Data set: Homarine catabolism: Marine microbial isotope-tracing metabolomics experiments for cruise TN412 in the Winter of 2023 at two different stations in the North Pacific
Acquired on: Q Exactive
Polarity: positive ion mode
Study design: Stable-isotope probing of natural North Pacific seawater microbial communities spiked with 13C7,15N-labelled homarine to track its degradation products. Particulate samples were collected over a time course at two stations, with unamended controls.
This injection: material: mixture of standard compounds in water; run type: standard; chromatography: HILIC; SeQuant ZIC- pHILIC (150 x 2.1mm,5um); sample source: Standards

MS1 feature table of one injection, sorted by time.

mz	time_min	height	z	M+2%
129.066	11.72	4.9e4	-	-
176.092	11.72	3.5e4	-	-
228.232	11.72	3.4e4	-	-
89.035	11.72	2.7e4	-	-
553.173	11.73	1.2e5	-	-
468.161	11.73	5.5e4	-	-
483.120	11.73	5.4e4	-	-
321.037	11.73	5.1e4	-	-
215.103	11.73	4.5e4	-	-
73.077	11.73	3.1e4	-	-
286.027	11.75	1.0e5	-	-
284.295	11.75	7.6e4	-	-
283.077	11.75	6.3e4	-	-
383.217	11.75	5.2e4	-	-
111.069	11.75	5.0e4	-	-
374.079	11.75	3.5e4	-	-
131.118	11.75	3.4e4	-	-
356.080	11.76	1.5e5	-	-
362.984	11.76	3.6e4	-	-
97.065	11.76	3.5e4	-	-
193.090	11.76	2.8e4	-	-
73.065	11.76	2.7e4	-	-
244.118	11.78	3.1e4	-	-
82.066	11.78	3.0e4	-	-
166.053	11.78	2.9e4	-	-
112.174	11.78	2.8e4	-	-
211.058	11.81	1.3e5	-	-
122.073	11.81	7.6e4	-	-
133.061	11.81	5.6e4	-	-
200.041	11.81	3.6e4	-	-
100.040	11.81	2.9e4	-	-
103.095	11.81	2.6e4	-	-
233.040	11.83	7.0e4	-	-
82.014	11.83	5.7e4	-	-
160.023	11.83	3.0e4	-	-
203.956	11.83	2.8e4	-	-
171.065	11.84	8.9e4	-	-
96.958	11.84	7.6e4	-	-
202.922	11.84	6.8e4	-	-
120.972	11.84	5.1e4	-	-
60.058	11.84	5.0e4	-	-
234.185	11.84	4.1e4	-	-
136.950	11.84	3.8e4	-	-
234.918	11.84	2.8e4	-	-
60.045	11.86	1.1e5	-	-
206.102	11.86	8.3e4	-	-
188.092	11.86	6.2e4	-	-
144.928	11.86	5.3e4	-	-
212.033	11.86	4.3e4	-	-
375.937	11.86	3.3e4	-	-
278.903	11.86	3.3e4	-	-
155.070	11.86	3.1e4	-	-
63.064	11.86	3.0e4	-	-
186.944	11.87	5.3e4	-	-
77.039	11.87	4.5e4	-	-
171.138	11.87	3.3e4	-	-
207.018	11.87	2.8e4	-	-
97.040	11.87	2.8e4	-	-
162.951	11.89	1.2e5	-	-
218.946	11.89	7.6e4	-	-
201.027	11.89	4.6e4	-	-
168.946	11.89	3.4e4	-	-
169.086	11.89	2.9e4	-	-
255.084	11.90	4.1e4	-	-
324.077	11.90	3.3e4	-	-
212.074	11.92	8.3e4	-	-
294.952	11.92	7.5e4	-	-
274.274	11.92	4.8e4	-	-
112.050	11.92	4.2e4	-	-
183.102	11.92	2.8e4	-	-
140.969	11.93	1.3e5	-	-
97.005	11.93	1.3e5	-	-
174.982	11.93	9.8e4	-	-
396.186	11.93	8.4e4	1	-
149.080	11.93	8.0e4	-	-
259.148	11.93	3.5e4	-	-
196.964	11.95	5.6e4	-	-
210.072	11.95	3.4e4	-	-
401.142	11.96	1.1e5	-	-
304.248	11.96	3.6e4	-	-
112.040	11.96	3.1e4	-	-
397.057	11.96	2.8e4	-	-
151.048	11.98	1.5e5	-	-
148.074	11.98	1.3e5	-	-
363.089	11.98	1.1e5	-	-
135.048	11.98	9.5e4	-	-
295.060	11.98	4.6e4	-	-
217.005	11.98	4.1e4	-	-
243.048	11.98	4.1e4	-	-
213.022	11.98	3.5e4	-	-
485.040	11.98	3.2e4	-	-
492.324	11.98	2.9e4	-	-
171.076	11.99	2.1e5	-	-
191.040	11.99	2.0e5	-	-
185.032	11.99	1.2e5	-	-
152.032	11.99	8.5e4	-	-
87.045	11.99	6.1e4	-	-
463.057	11.99	5.8e4	-	-
219.024	11.99	3.9e4	-	-
380.146	11.99	3.6e4	-	-
279.083	11.99	3.6e4	-	-
294.026	11.99	3.5e4	-	-
241.004	11.99	3.3e4	-	-
187.060	12.01	3.7e4	-	-
368.079	12.01	2.9e4	-	-
146.092	12.01	2.8e4	-	-
117.102	12.03	1.2e5	-	-
109.076	12.03	1.0e5	-	-
103.087	12.03	9.1e4	-	-
140.082	12.03	8.5e4	-	-
168.069	12.03	6.3e4	-	-
85.077	12.03	6.2e4	-	-
139.098	12.03	5.2e4	-	-
125.108	12.03	5.2e4	-	-
131.047	12.03	4.9e4	-	-
186.076	12.03	4.6e4	-	-
148.097	12.03	4.6e4	-	-
114.128	12.03	4.3e4	-	-
113.071	12.03	4.1e4	-	-
132.102	12.03	3.9e4	-	-
139.123	12.03	3.1e4	-	-
166.098	12.03	2.8e4	-	-
141.113	12.03	2.7e4	-	-
126.037	12.04	3.8e4	-	-
358.164	12.04	3.3e4	-	-
112.174	12.04	3.2e4	-	-
288.014	12.04	3.0e4	-	-
122.071	12.06	1.9e5	-	-
521.096	12.06	4.4e4	-	-
163.098	12.06	4.1e4	-	-
268.250	12.06	3.2e4	-	-
257.153	12.06	2.7e4	-	-
445.038	12.07	9.9e4	-	-
171.017	12.07	7.6e4	-	-
245.996	12.07	5.7e4	-	-
445.165	12.07	4.8e4	-	-
123.076	12.07	3.9e4	-	-
166.053	12.07	2.8e4	-	-
407.040	12.07	2.7e4	-	-
204.087	12.09	1.8e5	-	-
410.166	12.09	1.0e5	-	-
224.014	12.09	8.4e4	-	-
689.148	12.09	8.0e4	-	-
556.166	12.09	7.7e4	-	-
389.042	12.09	7.7e4	-	-
173.043	12.09	7.0e4	-	-
271.079	12.09	6.6e4	-	-
415.121	12.09	6.3e4	-	-
89.108	12.09	4.2e4	-	-
101.060	12.09	3.9e4	-	-
231.024	12.09	3.9e4	-	-
408.074	12.09	3.8e4	-	-
267.978	12.09	3.3e4	-	-
383.024	12.09	2.7e4	-	-
423.055	12.10	2.2e5	-	-
87.056	12.10	2.1e5	-	-
499.114	12.10	4.1e4	-	-
74.024	12.10	3.9e4	-	-
195.023	12.10	3.4e4	-	-
178.123	12.12	4.6e4	-	-
199.007	12.12	4.2e4	-	-
134.058	12.12	2.8e4	-	-
709.176	12.13	6.8e4	1	-
60.058	12.13	4.6e4	-	-
109.102	12.13	3.3e4	-	-
475.177	12.15	1.4e5	-	-
116.035	12.15	9.2e4	-	-
519.142	12.15	7.1e4	-	-
513.124	12.15	4.2e4	-	-
424.057	12.15	4.1e4	-	-
196.057	12.15	3.9e4	-	-
315.158	12.15	3.7e4	-	-
595.058	12.15	3.5e4	-	-
343.296	12.15	3.5e4	-	-
140.107	12.15	3.2e4	-	-
112.421	12.15	3.2e4	-	-
70.029	12.15	3.2e4	-	-
97.065	12.15	3.0e4	-	-
449.088	12.15	2.8e4	-	-
497.146	12.15	2.7e4	-	-
90.092	12.16	1.8e5	-	-
113.110	12.16	1.1e5	-	-
209.042	12.16	7.0e4	-	-
112.062	12.16	6.3e4	-	-
362.155	12.16	5.7e4	-	-
368.113	12.16	4.6e4	-	-
347.084	12.16	3.9e4	-	-
63.064	12.16	3.8e4	-	-
307.102	12.16	2.9e4	-	-
324.077	12.16	2.8e4	-	-
289.092	12.18	6.3e4	-	-
382.130	12.18	5.9e4	-	-
106.066	12.18	3.9e4	-	-
592.167	12.18	3.4e4	-	-
226.053	12.18	3.0e4	-	-
172.097	12.18	3.0e4	-	-
118.089	12.18	2.8e4	-	-
88.051	12.20	4.5e4	-	-
105.045	12.20	3.9e4	-	-
169.122	12.20	3.3e4	-	-
